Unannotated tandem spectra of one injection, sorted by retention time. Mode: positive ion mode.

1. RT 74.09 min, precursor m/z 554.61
[358.4099  100, 359.0269  3, 399.4815  2, 400.4852  2, 535.7072  3, 536.6872  1]

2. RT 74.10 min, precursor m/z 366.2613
[159.0502  12, 177.1255  10, 254.2934  12, 264.9187  7, 270.1225  7, 282.3251  14, 296.3321  8, 306.2708  30, 309.0166  100, 311.3236  15, 332.1572  8, 340.1711  25, 348.4256  70, 349.4332  43]

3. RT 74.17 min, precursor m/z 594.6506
[272.2927  100, 282.3364  4, 300.3200  57, 300.9749  2, 310.3675  5, 338.4115  8, 339.3708  1, 340.4138  5, 352.4111  6, 356.3950  9, 394.4689  4, 422.4688  1, 436.4995  6, 506.5613  5]

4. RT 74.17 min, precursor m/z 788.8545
[95.0851  4, 97.1005  3, 109.1007  3, 111.1160  3, 123.1160  5, 124.9995  3, 137.1316  2, 151.1481  2, 184.0726  100, 185.0771  3, 284.2935  9, 770.8243  5, 771.8235  3, 788.8527  78]

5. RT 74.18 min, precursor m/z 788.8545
[184.0139  16, 284.3284  7, 519.5704  2, 603.6147  5, 647.7498  3, 690.8312  2, 752.9285  5, 753.8786  18, 757.9928  3, 759.0330  3, 770.0527  4, 770.9388  47, 771.9027  100, 772.5336  2]

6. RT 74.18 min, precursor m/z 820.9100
[506.5642  2, 507.5675  4, 508.5706  1, 534.5955  1, 535.5987  3, 562.6263  3, 563.6298  10, 564.6334  4, 590.6575  1, 591.6614  4, 592.6650  2, 801.8967  8, 802.8994  5, 820.9080  100]

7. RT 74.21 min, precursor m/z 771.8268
[351.3097  8, 463.5145  8, 474.5716  8, 477.5774  8, 505.6721  8, 519.5998  8, 533.6501  8, 603.7803  10, 645.6781  8, 687.8118  13, 701.8353  9, 715.8912  10, 744.8831  13, 753.8129  100]

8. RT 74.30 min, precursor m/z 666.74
[352.8635  11, 353.9085  18, 648.0742  100]

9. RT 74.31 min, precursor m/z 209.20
[139.1198  9, 149.0505  100, 153.1331  2, 167.0391  50, 173.1457  1, 182.1754  12, 183.1551  1, 191.0536  72]

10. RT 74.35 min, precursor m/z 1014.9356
[603.6283  24, 605.6502  3, 631.6597  11, 659.6855  72, 660.3760  2, 687.7100  100, 688.4442  2, 689.6761  1, 713.7904  3, 715.7421  74, 741.8654  2, 743.7885  3, 980.0182  2, 997.9792  38]

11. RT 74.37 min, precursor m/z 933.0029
[577.5942  9, 605.6185  16, 631.6853  7, 633.7353  11, 659.6298  9, 661.7689  3, 687.6550  4, 857.2770  5, 858.1390  5, 880.0219  29, 898.0141  87, 914.1196  4, 915.1934  38, 916.0656  100]

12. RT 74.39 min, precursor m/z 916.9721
[824.1119  2, 843.1459  3, 864.0233  14, 881.3896  8, 882.0482  100, 898.3053  2, 899.2245  12, 900.0721  24]

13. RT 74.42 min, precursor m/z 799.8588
[463.5527  7, 519.5836  7, 533.6163  8, 547.5622  11, 589.7104  11, 617.7477  9, 631.8307  11, 645.8483  11, 673.7688  10, 687.8594  7, 715.9484  9, 729.8886  8, 743.8450  7, 781.9532  100]

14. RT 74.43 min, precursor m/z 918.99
[95.0848  2, 97.1008  1, 122.1225  1, 123.1157  2, 152.8895  1, 203.1438  1, 301.1048  1, 309.2786  1, 352.3926  1, 534.7953  1, 588.4406  1, 605.0007  1, 900.9654  3, 918.9924  100]

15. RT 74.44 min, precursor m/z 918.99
[591.3502  2, 594.6774  1, 619.5811  3, 645.7213  5, 647.7390  3, 825.9860  2, 844.9532  2, 856.0636  2, 862.8705  1, 865.9105  15, 882.0021  1, 883.9337  100, 901.0270  13, 901.9691  57]

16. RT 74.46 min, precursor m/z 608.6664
[282.3144  10, 286.3091  1, 296.3299  4, 300.3248  1, 338.3764  1, 352.3923  4, 356.3870  1, 436.4860  1, 520.5790  1, 590.6571  4, 591.6603  1, 608.6678  100]

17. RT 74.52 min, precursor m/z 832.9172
[124.9992  2, 184.0725  25, 282.3142  2, 296.3298  2, 352.3916  2, 520.5787  14, 534.5956  3, 548.6122  3, 562.6253  2, 576.6415  18, 590.6567  12, 814.9066  16, 815.9095  2, 832.9160  100]

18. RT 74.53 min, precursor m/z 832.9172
[184.0471  10, 342.3521  4, 520.6513  5, 576.7275  6, 590.7309  4, 734.9835  3, 798.0397  5, 815.0171  51, 815.9712  100]

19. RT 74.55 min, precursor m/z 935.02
[605.6987  2, 633.7283  2, 635.6117  2, 661.7644  3, 663.6796  2, 879.8117  4, 882.0193  3, 886.0886  1, 899.0816  10, 900.0407  17, 916.0780  5, 917.0715  100, 918.1020  11]

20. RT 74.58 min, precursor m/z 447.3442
[83.0844  3, 85.1208  28, 99.0945  21, 141.0977  85, 149.1116  6, 167.0327  1, 289.0899  100, 289.6951  1, 307.1791  34]

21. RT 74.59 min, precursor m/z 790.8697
[338.4075  2, 340.2735  2, 356.3588  4, 534.7949  2, 552.6902  3, 592.8371  23, 605.6844  40, 697.2623  2, 745.0341  3, 755.7506  3, 756.9356  2, 772.2107  6, 772.9780  26, 773.9163  100]

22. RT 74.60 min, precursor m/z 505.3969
[123.1647  10, 193.1902  7, 304.7799  6, 323.2419  6, 339.4186  5, 359.3326  5, 403.7078  5, 445.4708  6, 463.5129  9, 478.2993  7, 487.5513  100, 488.4680  24, 489.2510  6, 497.0709  17]

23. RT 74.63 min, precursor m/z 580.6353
[300.3710  4, 370.4391  1, 384.4744  23, 426.5206  100, 427.2809  3, 468.5681  3, 510.6574  1, 520.6476  2, 562.6940  7, 563.7072  4]

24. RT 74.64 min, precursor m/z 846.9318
[534.5955  4, 535.5984  2, 562.6265  1, 590.6576  8, 591.6612  3, 594.6527  1, 828.9244  4, 829.9273  2, 830.9321  1, 846.9330  100]

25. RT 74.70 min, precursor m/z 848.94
[534.7415  8, 535.8597  15, 590.7950  13, 591.8181  32, 830.1429  100]

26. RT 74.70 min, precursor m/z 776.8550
[184.0724  14, 216.2302  5, 254.2822  5, 268.2983  14, 272.2936  45, 282.3145  13, 296.3296  32, 300.3246  100, 338.3751  5, 352.3568  6, 356.3876  14, 646.6814  5, 758.8455  13, 776.8558  66]

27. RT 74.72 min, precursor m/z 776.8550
[356.4037  4, 392.3626  2, 580.7556  2, 622.7467  2, 646.8822  4, 730.8311  1, 758.9612  20, 759.9024  100]

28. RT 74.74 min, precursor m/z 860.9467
[169.1980  1, 183.2041  2, 184.0660  2, 195.1621  2, 197.1585  2, 211.1470  1, 253.2175  1, 300.2920  2, 370.3667  3, 576.7645  1, 577.6005  1, 826.0151  1, 842.2661  6, 843.8128  100]

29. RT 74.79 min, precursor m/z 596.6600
[357.4348  100, 358.4060  70]

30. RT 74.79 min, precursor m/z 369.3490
[95.0849  13, 109.1006  19, 123.1163  10, 135.1163  23, 147.1163  34, 149.1319  14, 161.1318  32, 175.1474  15, 189.1632  10, 215.1786  12, 243.2097  10, 257.2254  8, 259.2411  11, 369.3503  100]

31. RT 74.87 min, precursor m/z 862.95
[184.1328  2, 197.2197  2, 356.4225  7, 370.4095  1, 371.4349  1, 372.4396  2, 549.6866  1, 563.6312  4, 589.6461  2, 591.6801  3, 603.6281  2, 844.0906  12, 845.1384  31, 845.9612  100]

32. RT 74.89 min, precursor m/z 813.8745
[184.0356  11, 519.6323  7, 561.7573  6, 575.7659  6, 631.8332  7, 645.8048  7, 687.8459  7, 715.8510  7, 729.9480  9, 743.9208  8, 757.9967  10, 787.0043  13, 795.9775  100, 797.0136  6]

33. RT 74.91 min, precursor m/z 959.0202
[659.7075  1, 865.9167  2, 885.1316  3, 905.9544  15, 923.3696  10, 924.0336  100, 940.2838  2, 941.1628  12, 941.9976  26]

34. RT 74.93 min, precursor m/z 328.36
[117.1177  3, 162.1357  2, 174.9219  3, 251.1069  6, 253.0179  9, 255.3187  2, 276.2799  2, 284.1665  2, 286.1771  5, 287.1440  2, 296.2515  3, 300.2670  2, 310.3753  100, 311.2903  30]

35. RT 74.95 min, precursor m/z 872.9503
[284.1941  5, 522.7396  5, 575.6326  5, 687.8322  7, 774.9100  28, 788.8649  7, 817.0826  5, 830.9976  4, 837.0363  6, 837.9865  21, 838.9622  7, 845.0472  6, 854.9842  77, 855.9527  100]

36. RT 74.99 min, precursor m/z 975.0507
[217.1690  6, 675.8434  8, 764.8882  7, 899.1475  21, 915.1874  7, 919.1678  11, 919.9668  9, 922.2399  30, 939.4005  8, 940.2214  64, 941.1367  7, 943.1520  7, 957.1770  100, 958.1593  80]

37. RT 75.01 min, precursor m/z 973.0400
[437.2142  5, 632.8408  7, 650.8987  7, 664.8659  29, 704.8340  13, 787.8289  5, 913.2305  8, 917.1490  11, 920.1674  8, 937.1234  11, 938.1630  70, 945.2324  10, 955.0857  100, 956.0760  71]

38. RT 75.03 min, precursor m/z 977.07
[592.6949  2, 677.7698  3, 689.8211  3, 703.8604  2, 705.8549  5, 717.8740  2, 921.0202  2, 921.9451  11, 924.1792  4, 928.1514  3, 941.0786  9, 942.1789  11, 959.1248  100, 960.1861  7]

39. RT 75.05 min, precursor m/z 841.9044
[477.5081  8, 519.5704  9, 561.6450  8, 589.6588  11, 603.6822  12, 631.7256  10, 645.8969  9, 659.7469  10, 673.8628  10, 687.7729  12, 715.8837  9, 743.8867  12, 757.8483  10, 823.9833  100]

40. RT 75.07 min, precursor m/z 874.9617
[562.8488  5, 575.6237  10, 577.6530  7, 578.7379  5, 590.7247  6, 601.6887  5, 618.7979  4, 619.8792  4, 689.8528  4, 776.9352  4, 840.1206  5, 856.2144  7, 857.2394  53, 858.0756  100]

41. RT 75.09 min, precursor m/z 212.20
[58.0397  74, 110.1315  5, 122.1545  8, 123.1660  40, 125.1584  4, 141.1724  100, 141.8999  7, 152.1206  79, 153.0996  15, 154.1973  23, 166.1959  45, 171.1938  7, 184.0957  6, 194.2354  54]

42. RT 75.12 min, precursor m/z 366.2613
[95.1213  19, 159.2027  7, 198.2185  10, 226.1834  9, 268.3219  12, 282.3242  6, 306.2329  9, 309.1008  100, 310.2865  9, 311.2759  15, 322.3773  12, 340.2003  12, 348.3393  33, 349.3081  29]

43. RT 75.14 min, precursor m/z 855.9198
[603.6492  11, 617.7507  10, 673.8104  16, 687.7996  12, 701.8304  12, 715.9188  13, 729.8879  11, 743.9353  11, 758.0189  11, 771.9661  14, 786.0256  12, 797.9564  12, 799.9959  12, 838.0265  100]

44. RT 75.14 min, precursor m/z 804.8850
[184.0725  2, 244.2623  1, 268.2985  1, 272.2937  3, 282.3142  4, 296.3298  9, 297.3328  1, 300.3246  41, 301.3279  5, 328.3558  2, 356.3867  2, 786.8757  4, 787.8789  2, 804.8856  100]

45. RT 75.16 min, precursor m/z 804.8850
[272.3040  6, 282.2926  7, 300.3342  100, 301.3279  15, 356.4128  6, 786.9918  63, 788.0073  47]

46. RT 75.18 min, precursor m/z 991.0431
[549.5796  15, 577.5403  77, 579.6730  8, 605.6418  36, 663.7941  14, 689.7127  45, 691.7316  100, 717.8297  72, 719.8118  54, 926.2312  9, 938.1511  11, 956.1626  14, 973.1553  36, 974.1293  13]

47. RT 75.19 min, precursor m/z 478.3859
[102.1271  52, 167.9926  100, 244.0832  8, 268.2987  11, 294.0224  10, 348.7665  8, 360.8368  23, 419.8530  14]

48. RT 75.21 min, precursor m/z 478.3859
[137.0855  7, 167.8781  18, 307.2072  5, 309.1216  9, 354.2197  6, 402.4805  6, 419.4614  13, 421.3081  7, 433.4708  18, 451.4286  6, 459.4586  11, 460.3928  100, 461.3271  63, 462.5230  15]

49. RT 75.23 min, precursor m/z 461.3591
[83.0130  6, 99.0872  39, 141.0389  67, 149.0627  9, 155.1194  50, 289.0998  100, 303.1111  72, 303.7937  2, 307.1576  34, 321.2171  22, 387.3280  2, 403.1613  3, 443.4089  10, 444.5084  3]

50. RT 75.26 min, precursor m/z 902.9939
[211.2321  2, 370.3649  1, 547.6241  1, 575.6468  1, 601.5911  1, 603.5679  17, 605.6195  1, 631.7532  1, 650.8651  1, 867.8877  2, 884.1371  6, 885.7988  100, 886.5552  1]

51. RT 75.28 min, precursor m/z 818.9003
[300.3516  2, 356.4201  5, 562.7175  1, 580.6852  4, 633.6021  3, 664.6566  1, 772.9779  2, 801.0078  24, 801.9048  100]

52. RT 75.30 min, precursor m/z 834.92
[184.0723  100, 185.0759  17, 267.1483  4, 268.3005  7, 313.7861  4, 338.3760  8, 342.3653  4, 356.3859  12, 563.4950  6, 590.9014  4, 624.4685  4, 646.4854  4, 662.7126  12, 680.7150  11]

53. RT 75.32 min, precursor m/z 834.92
[184.1077  8, 301.3441  8, 338.3180  7, 356.3266  18, 357.3748  8, 474.5200  9, 535.5602  19, 549.6066  13, 563.5787  14, 638.8414  7, 680.7311  71, 744.9127  6, 816.9919  46, 817.9095  100]

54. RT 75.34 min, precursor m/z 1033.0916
[649.7770  20, 731.9222  38, 733.8807  23, 761.9769  25, 926.1785  19, 950.3198  25, 962.3442  21, 968.1949  49, 980.2928  32, 997.7167  29, 998.3311  31, 1000.0245  38, 1015.2526  100, 1016.2590  33]

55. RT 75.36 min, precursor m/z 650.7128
[282.2861  3, 300.3369  6, 328.3499  100, 338.3719  5, 356.4093  4, 370.4086  12, 408.4802  6, 412.4597  21, 450.5297  3, 454.4895  15, 496.5342  16, 520.5965  2, 562.6438  2, 594.6826  4]

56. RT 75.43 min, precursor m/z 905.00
[338.1468  2, 370.3706  2, 548.7267  2, 549.6780  2, 577.5947  5, 603.6013  10, 604.6646  4, 605.6356  20, 606.6523  2, 631.6539  3, 659.6725  2, 886.0025  3, 887.1015  35, 888.0129  100]

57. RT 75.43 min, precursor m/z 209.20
[100.1114  12, 139.1224  6, 149.0226  3, 153.1380  2, 166.1583  1, 182.1896  8, 209.2001  100]

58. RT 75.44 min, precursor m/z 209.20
[149.0562  100, 151.0939  1, 167.0406  45, 189.8945  2, 191.0716  98, 191.8786  2, 206.2191  2]

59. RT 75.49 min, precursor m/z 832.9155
[184.1235  17, 300.2966  5, 338.4113  3, 355.2661  2, 356.3680  10, 552.7489  2, 590.7610  2, 594.6342  3, 618.5671  2, 787.0392  5, 800.9487  3, 813.5139  2, 814.9761  33, 815.9117  100]

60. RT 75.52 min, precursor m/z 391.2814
[113.0914  32, 148.9732  100, 167.0130  21, 260.9662  18, 279.1360  95, 373.6964  4]

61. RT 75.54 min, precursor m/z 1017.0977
[603.4341  4, 661.7599  5, 688.8035  4, 717.8397  10, 747.0757  4, 919.9640  4, 942.2277  9, 954.2765  8, 961.0845  5, 964.2138  25, 981.4382  6, 982.2065  54, 999.1476  85, 1000.1309  100]

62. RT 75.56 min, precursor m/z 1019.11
[605.6108  59, 633.6281  9, 689.7805  9, 691.8148  11, 717.7491  60, 719.8730  41, 745.8012  24, 747.9088  8, 773.9734  9, 964.0931  8, 983.3511  15, 984.2443  12, 1001.2010  100, 1002.0648  16]

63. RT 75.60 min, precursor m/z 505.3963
[97.8709  87, 108.8427  75, 134.8471  100, 159.0381  83, 189.9243  88, 440.1026  89]

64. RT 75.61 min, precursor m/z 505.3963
[207.1485  9, 235.2546  9, 253.0560  10, 317.3869  8, 351.2847  7, 384.4244  10, 415.3426  8, 442.3114  9, 446.4593  10, 448.2641  7, 487.4729  100, 488.5371  24, 489.5048  12, 497.2025  45]

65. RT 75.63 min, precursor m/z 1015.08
[423.4325  7, 646.8172  6, 659.7740  15, 675.8326  6, 687.6649  34, 715.7809  24, 746.9270  8, 902.1421  10, 955.3337  6, 959.1727  8, 979.9573  79, 980.7487  9, 997.1476  85, 998.0662  100]

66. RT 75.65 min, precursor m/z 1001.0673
[538.8296  3, 701.7818  1, 908.0995  2, 927.1498  6, 940.9043  3, 943.1590  1, 948.1578  15, 965.4332  13, 966.0815  100, 967.2382  2, 983.0782  23, 984.1005  23, 984.8185  1]

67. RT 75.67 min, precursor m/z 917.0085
[197.2291  2, 239.1282  2, 309.3785  3, 337.3170  2, 576.7682  2, 818.0637  2, 819.0902  4, 856.8757  2, 881.0767  3, 882.0867  8, 884.9329  2, 898.3888  4, 899.2534  40, 900.0833  100]

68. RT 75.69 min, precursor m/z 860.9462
[97.1004  4, 111.1154  3, 125.1329  2, 184.0724  100, 185.0760  5, 300.3242  8, 301.3253  2, 338.3770  3, 356.3870  12, 431.4088  2, 645.3253  2, 814.9010  4, 842.9164  3, 860.9515  28]

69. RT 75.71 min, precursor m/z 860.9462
[184.0901  4, 300.3193  1, 580.6821  1, 800.8257  1, 814.9471  2, 842.4452  5, 843.8779  100]

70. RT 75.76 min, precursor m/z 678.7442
[272.3027  55, 300.3227  100, 310.3806  19, 314.3544  3, 328.3556  3, 338.3805  9, 356.3966  13, 506.5975  3, 524.5911  5, 548.7092  7, 590.7288  4, 660.8190  5, 661.6458  9, 662.5107  2]

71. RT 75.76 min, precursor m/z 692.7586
[272.2939  1, 282.3145  22, 286.3092  1, 352.3923  4, 356.3871  1, 380.4233  4, 436.4856  1, 520.5789  1, 538.5895  1, 562.6262  1, 604.6727  2, 674.7503  4, 675.7555  2, 692.7612  100]

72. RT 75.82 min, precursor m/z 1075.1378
[663.7220  32, 690.8801  26, 691.7862  45, 773.8736  21, 968.1686  21, 992.3109  37, 997.9724  39, 1004.3384  26, 1010.2155  30, 1012.1356  24, 1022.2043  23, 1027.8160  94, 1057.2111  100, 1058.0780  53]

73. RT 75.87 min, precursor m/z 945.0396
[183.1149  2, 195.1777  2, 197.2336  2, 225.2531  2, 239.0708  2, 309.3031  2, 370.3826  2, 899.0488  2, 909.2361  2, 910.0922  3, 913.0522  1, 926.0294  8, 927.1860  39, 928.0490  100]

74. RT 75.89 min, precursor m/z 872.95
[184.0406  6, 309.3158  9, 546.5998  4, 575.5113  16, 576.6779  5, 599.6042  8, 603.9557  5, 604.7436  5, 687.7294  20, 837.0095  9, 837.8923  19, 843.0915  4, 854.9874  83, 856.0288  100]

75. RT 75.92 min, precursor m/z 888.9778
[300.3248  3, 356.3947  3, 566.7501  2, 589.7188  3, 817.0201  2, 829.1653  6, 830.8947  2, 842.9878  3, 853.2845  3, 853.9833  4, 854.6597  2, 856.9929  4, 871.0566  29, 871.9971  100]

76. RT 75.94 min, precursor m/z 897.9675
[589.6902  9, 645.8155  9, 659.8275  9, 673.8423  11, 715.8791  9, 729.8130  10, 757.9777  13, 785.8943  10, 800.0073  12, 814.0042  11, 827.9814  11, 841.9876  16, 880.0203  100, 880.9606  9]

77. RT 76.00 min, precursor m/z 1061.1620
[759.8314  1, 787.9241  1, 970.3464  1, 1005.4080  2, 1006.0789  3, 1008.2628  2, 1025.2250  12, 1026.2656  6, 1043.1530  100, 1044.2736  6, 1061.1600  20]

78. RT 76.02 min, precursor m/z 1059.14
[635.7598  4, 757.8972  4, 759.8223  5, 773.8076  6, 823.9373  4, 983.1382  8, 1001.1211  5, 1003.1525  12, 1004.0930  5, 1006.2435  26, 1024.1707  65, 1041.3417  49, 1042.1720  100, 1059.1426  80]

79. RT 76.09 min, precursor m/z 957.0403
[746.9112  3, 774.9521  4, 788.9448  4, 831.0042  4, 859.1114  11, 873.0397  6, 899.1418  8, 901.0876  4, 915.1281  6, 921.1512  8, 922.0532  35, 925.0770  4, 939.0635  61, 940.0562  100]

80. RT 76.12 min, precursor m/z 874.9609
[562.7244  2, 563.7737  2, 575.5619  9, 577.6190  5, 590.7579  3, 591.7816  3, 601.6313  3, 603.5354  4, 618.9934  2, 689.7630  8, 829.0508  3, 839.8929  2, 857.0330  41, 858.0006  100]

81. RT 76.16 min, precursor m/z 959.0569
[342.4196  2, 603.7499  5, 631.6776  7, 659.6783  4, 861.1052  4, 898.9794  4, 906.1762  3, 916.9737  2, 923.0669  4, 924.0602  23, 939.5916  2, 941.1133  53, 942.0239  100, 942.6251  3]

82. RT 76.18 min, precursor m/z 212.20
[57.9810  55, 72.0333  100, 112.1120  15, 123.1660  31, 126.1643  38, 141.1796  99, 152.1346  62, 153.1501  11, 169.1450  14, 177.1940  11, 180.0417  16, 183.1763  21, 194.1650  23, 195.1974  42]

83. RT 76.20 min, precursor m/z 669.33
[277.3361  9, 283.2443  2, 295.2198  64, 340.0681  20, 463.4837  2, 552.5938  8, 599.8229  2, 609.9802  2, 613.7912  3, 634.7326  3, 635.9024  2, 650.6917  8, 652.1906  100, 653.5483  2]

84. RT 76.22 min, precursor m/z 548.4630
[179.0637  14, 265.2542  18, 268.2444  10, 309.2866  11, 310.2660  18, 419.2504  11, 422.5045  14, 490.5397  68, 491.5718  23, 513.2953  9, 529.4552  9, 530.5313  100, 531.3799  79, 532.4423  19]

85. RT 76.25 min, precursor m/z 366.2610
[179.9729  2, 184.1659  3, 212.1893  4, 219.2515  2, 254.3202  4, 287.2171  4, 296.3034  5, 308.2005  6, 309.1288  100, 330.1857  2, 331.2810  3, 334.3744  3, 340.1321  28, 350.2816  3]

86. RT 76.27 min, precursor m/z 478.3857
[139.0947  6, 195.1032  6, 296.2510  5, 319.2018  5, 366.3343  7, 376.3574  5, 391.8382  6, 409.1714  5, 418.3931  7, 421.4446  5, 433.3585  5, 460.3185  100, 461.3329  43, 462.2066  11]

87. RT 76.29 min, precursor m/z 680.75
[338.3755  1, 339.3789  2, 356.3871  47, 357.3900  100, 358.3932  50, 680.7599  3]

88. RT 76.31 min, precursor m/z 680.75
[357.4204  100, 358.3928  56]

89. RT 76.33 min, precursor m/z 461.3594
[85.1153  34, 99.1380  47, 149.0717  8, 155.1204  61, 167.0159  3, 289.0755  100, 301.2657  2, 303.1722  78, 307.1869  34, 321.2524  26, 403.2413  3, 426.3208  3, 443.3453  11, 444.3909  4]

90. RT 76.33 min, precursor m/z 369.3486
[95.0848  5, 109.1006  5, 135.1163  9, 147.1162  11, 149.1319  6, 161.1318  12, 175.1474  6, 189.1631  4, 203.1786  4, 215.1786  5, 243.2097  7, 257.2255  4, 259.2411  6, 369.3503  100]

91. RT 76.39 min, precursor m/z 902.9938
[356.3918  2, 590.6932  6, 591.7761  2, 603.5703  18, 646.8228  3, 647.8118  2, 857.0671  2, 885.0452  24, 886.0855  100]

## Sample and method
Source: Homo sapiens
Mass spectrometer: LTQ Orbitrap Velos
Study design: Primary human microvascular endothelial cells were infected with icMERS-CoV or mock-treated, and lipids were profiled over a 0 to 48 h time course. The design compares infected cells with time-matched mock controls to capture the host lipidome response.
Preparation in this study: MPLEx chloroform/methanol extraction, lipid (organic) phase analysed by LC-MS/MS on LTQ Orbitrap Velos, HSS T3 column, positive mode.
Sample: time: 0 h; method: lipidomics, positive mode, HSS T3 column, LTQ Orbitrap Velos; extract: MPLEx chloroform phase (lipids); treatment: mock infection; material: primary human microvascular endothelial cells
Title: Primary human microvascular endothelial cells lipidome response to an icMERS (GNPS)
